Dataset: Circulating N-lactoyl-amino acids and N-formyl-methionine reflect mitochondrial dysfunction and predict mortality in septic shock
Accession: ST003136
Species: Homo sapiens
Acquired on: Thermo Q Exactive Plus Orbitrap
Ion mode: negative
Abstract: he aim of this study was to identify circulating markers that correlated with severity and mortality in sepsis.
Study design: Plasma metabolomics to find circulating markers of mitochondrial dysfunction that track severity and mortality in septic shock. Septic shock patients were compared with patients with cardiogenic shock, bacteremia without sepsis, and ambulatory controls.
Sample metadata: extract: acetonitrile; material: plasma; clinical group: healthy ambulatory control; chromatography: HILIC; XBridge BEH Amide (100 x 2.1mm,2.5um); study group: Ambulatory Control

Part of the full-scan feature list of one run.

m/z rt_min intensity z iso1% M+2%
840.517 1.59 1.3e5 1 52 -
251.129 1.59 1.1e5 - - -
377.137 1.59 1.1e5 - - -
84.949 1.59 9.4e4 - - -
227.165 1.59 9.3e4 - - -
217.062 1.59 7.3e4 - - -
229.145 1.59 5.4e4 - - -
761.581 1.61 6.3e5 1 42 12
107.050 1.61 6.2e5 - - -
201.150 1.61 6.1e5 - - -
280.622 1.61 5.7e5 2 30 -
885.549 1.61 5.5e5 1 47 21
101.025 1.61 5.1e5 - - -
163.040 1.61 5.0e5 - - -
221.082 1.61 4.8e5 - - -
759.566 1.61 4.7e5 1 47 -
181.087 1.61 4.7e5 - - -
151.040 1.61 4.7e5 - - -
163.076 1.61 3.4e5 - - -
253.145 1.61 2.8e5 - - -
121.102 1.61 2.6e5 - - -
311.223 1.61 2.6e5 - - -
861.550 1.61 2.4e5 1 45 -
173.118 1.61 2.4e5 - - -
733.550 1.61 2.3e5 1 53 -
326.083 1.61 2.2e5 - - -
232.059 1.61 1.9e5 - - -
327.218 1.61 1.8e5 - - -
857.519 1.61 1.6e5 - - -
199.134 1.61 1.5e5 - - -
833.518 1.61 1.4e5 - - -
461.367 1.61 1.3e5 - - -
537.416 1.61 1.3e5 - - -
86.956 1.61 1.1e5 - - -
787.597 1.61 1.1e5 1 49 -
225.111 1.61 9.8e4 - - -
835.533 1.61 9.8e4 - - -
535.400 1.61 9.6e4 - - -
731.534 1.61 9.2e4 - - -
224.971 1.61 9.2e4 - - -
